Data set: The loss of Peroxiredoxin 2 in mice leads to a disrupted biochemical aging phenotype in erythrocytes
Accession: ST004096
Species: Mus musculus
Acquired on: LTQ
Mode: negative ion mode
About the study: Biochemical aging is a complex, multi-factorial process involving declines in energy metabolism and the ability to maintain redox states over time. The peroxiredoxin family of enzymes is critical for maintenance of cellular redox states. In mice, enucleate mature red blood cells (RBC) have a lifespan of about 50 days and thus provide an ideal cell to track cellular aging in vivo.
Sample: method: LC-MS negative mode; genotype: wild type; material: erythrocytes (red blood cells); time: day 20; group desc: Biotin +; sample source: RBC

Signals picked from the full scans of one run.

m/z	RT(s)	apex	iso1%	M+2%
530.8	33	2.8e4	8	7
265.0	33	2.8e5	4	-
132.1	33	6.3e4	-	-
339.0	33	4.3e4	8	-
167.1	34	2.3e4	-	-
450.8	34	2.1e4	-	-
275.1	34	1.5e4	10	-
370.9	34	1.5e4	-	-
185.0	35	1.4e5	6	-
283.0	36	2.4e4	-	-
362.8	36	1.8e4	-	-
354.1	36	1.4e4	-	-
259.0	36	1.7e5	8	3
380.7	36	1.6e4	-	-
292.8	36	1.5e5	-	-
454.7	36	8.9e4	10	7
356.9	36	8.1e4	16	7
169.0	36	6.3e4	7	-
552.6	36	3.8e4	15	8
586.4	36	2.8e4	-	-
171.1	36	2.4e4	-	-
364.8	36	2.1e4	-	-
284.9	36	1.7e4	-	-
130.1	36	1.6e4	-	-
424.7	36	1.6e4	-	-
327.0	36	1.3e4	-	-
195.0	37	3.2e5	-	-
390.7	37	1.1e5	-	-
143.0	37	6.9e4	-	-
488.5	37	6.0e4	-	-
229.0	37	2.9e4	-	-
122.4	37	2.3e4	-	-
650.4	37	1.8e4	22	5
506.0	37	2.2e4	-	-
603.6	37	1.4e4	-	-
146.1	38	2.5e4	-	-
708.8	38	5.2e4	19	16
207.0	38	3.2e4	-	-
565.1	38	2.3e4	-	-
306.0	38	1.5e4	-	-
133.0	39	2.2e5	2	-
611.1	39	9.6e4	25	-
294.8	39	2.4e4	-	-
515.4	39	4.1e4	-	-
461.8	39	3.3e4	-	-
459.9	39	3.1e4	-	-
302.9	39	2.8e4	-	-
159.0	39	2.1e4	-	-
181.9	39	1.9e4	-	-
200.0	39	1.4e4	-	-
195.9	39	8.9e4	20	-
193.8	39	8.2e4	-	-
462.5	39	7.5e4	-	-
515.0	39	6.3e4	-	-
197.8	39	4.9e4	-	-
460.5	39	4.1e4	-	-
140.9	39	3.7e4	-	-
464.4	39	3.6e4	-	-
513.5	39	3.1e4	-	-
458.3	39	1.5e4	30	-
99.2	40	2.3e5	-	-
198.9	40	2.7e4	-	-
200.9	40	2.5e4	-	-
202.9	40	5.1e4	-	-
394.6	40	4.4e4	-	-
396.6	40	4.0e4	-	-
214.9	40	3.8e4	-	-
410.5	40	3.3e4	-	-
177.0	40	2.7e4	-	-
155.0	40	2.3e4	-	-
286.9	40	1.8e4	-	-
109.1	40	1.8e4	-	-
127.1	40	1.7e4	-	-
217.0	40	1.7e4	-	-
111.1	40	1.6e4	-	-
205.0	40	1.5e4	-	-
119.0	41	1.4e5	-	-
135.1	41	8.5e4	-	-
125.1	41	6.0e4	-	-
633.2	41	5.1e4	48	-
218.9	41	5.0e4	-	-
121.1	41	4.6e4	-	-
137.0	41	4.0e4	-	-
484.4	41	3.6e4	-	-
442.6	41	3.6e4	-	-
572.0	41	3.0e4	-	-
220.9	41	2.9e4	-	-
650.0	41	2.9e4	-	-
471.8	41	2.8e4	-	-
252.7	41	2.6e4	-	-
404.7	41	2.5e4	39	-
544.1	41	2.5e4	-	-
234.8	41	2.4e4	-	-
418.5	41	2.4e4	-	-
578.3	41	2.3e4	-	-
479.6	41	2.3e4	-	-
474.7	41	2.3e4	-	-
624.4	41	2.3e4	-	-
524.3	41	2.2e4	-	-
614.3	41	2.2e4	-	-
649.1	41	2.2e4	-	-
541.5	41	2.2e4	-	-
430.5	41	2.1e4	-	-
520.1	41	2.1e4	-	-
457.7	41	2.0e4	-	-
702.3	41	2.0e4	-	-
384.7	41	2.0e4	-	-
350.1	41	2.0e4	-	-
600.4	41	1.9e4	-	-
465.5	41	1.9e4	-	-
326.5	41	1.9e4	-	-
424.0	41	1.8e4	-	-
416.6	41	1.8e4	-	-
608.5	41	1.8e4	-	-
653.7	41	1.8e4	-	-
436.8	41	1.8e4	-	-
470.7	41	1.7e4	-	-
288.9	41	1.7e4	-	-
586.8	41	1.7e4	-	-
408.6	41	1.7e4	-	-
525.6	41	1.7e4	-	-
420.6	41	1.6e4	-	-
562.5	41	1.6e4	-	-
616.6	41	1.6e4	-	-
625.7	41	1.6e4	-	-
476.7	41	1.5e4	-	-
580.1	41	1.5e4	-	-
560.6	41	1.5e4	-	-
526.6	41	1.5e4	-	-
421.8	41	1.5e4	-	-
243.0	41	1.4e4	-	-
424.7	41	1.4e4	-	-
659.7	41	1.4e4	-	-
330.8	41	1.3e4	-	-
226.9	41	1.3e4	-	-
145.1	41	5.2e5	-	-
244.8	41	2.5e5	-	-
228.8	41	1.8e5	-	-
305.1	41	1.8e5	23	-
328.6	41	9.6e4	-	-
366.6	41	9.4e4	-	-
350.7	41	9.4e4	10	11
344.6	41	9.2e4	-	-
266.7	41	8.9e4	-	-
260.8	41	7.7e4	-	-
250.8	41	5.6e4	-	-
466.5	41	5.2e4	41	-
472.6	41	4.6e4	-	-
388.7	41	4.2e4	23	-
129.1	41	4.1e4	-	-
334.5	41	4.1e4	-	-
173.0	41	3.7e4	-	-
488.6	41	3.6e4	-	-
428.6	41	3.4e4	-	-
382.7	41	3.3e4	31	-
534.3	41	3.2e4	49	-
419.6	41	3.2e4	-	-
483.2	41	3.1e4	-	-
312.8	41	3.0e4	-	-
626.6	41	2.9e4	40	-
444.5	41	2.9e4	-	-
468.7	41	2.8e4	-	-
440.6	41	2.7e4	-	-
448.7	41	2.6e4	-	-
670.8	41	2.6e4	-	-
495.5	41	2.5e4	-	-
446.5	41	2.5e4	-	-
629.4	41	2.5e4	-	-
496.7	41	2.5e4	-	-
487.8	41	2.4e4	-	-
447.6	41	2.4e4	-	-
246.9	41	2.4e4	-	-
516.7	41	2.4e4	-	-
640.4	41	2.4e4	-	-
776.6	41	2.3e4	-	-
609.5	41	2.2e4	-	-
500.5	41	2.2e4	-	-
531.6	41	2.2e4	-	-
346.7	41	2.2e4	-	-
429.7	41	2.2e4	-	-
458.6	41	2.1e4	-	-
655.4	41	2.1e4	-	-
520.7	41	2.1e4	-	-
406.8	41	2.1e4	-	-
637.5	41	2.1e4	-	-
532.6	41	2.1e4	-	-
638.4	41	2.0e4	54	-
553.2	41	2.0e4	-	-
709.1	41	1.9e4	-	-
536.5	41	1.9e4	-	-
613.3	41	1.9e4	-	-
564.4	41	1.9e4	-	-
508.3	41	1.8e4	-	-
610.5	41	1.8e4	-	-
490.6	41	1.8e4	-	-
602.1	41	1.8e4	-	-
672.0	41	1.8e4	-	-
581.1	41	1.8e4	-	-
607.5	41	1.8e4	-	-
587.6	41	1.8e4	-	-
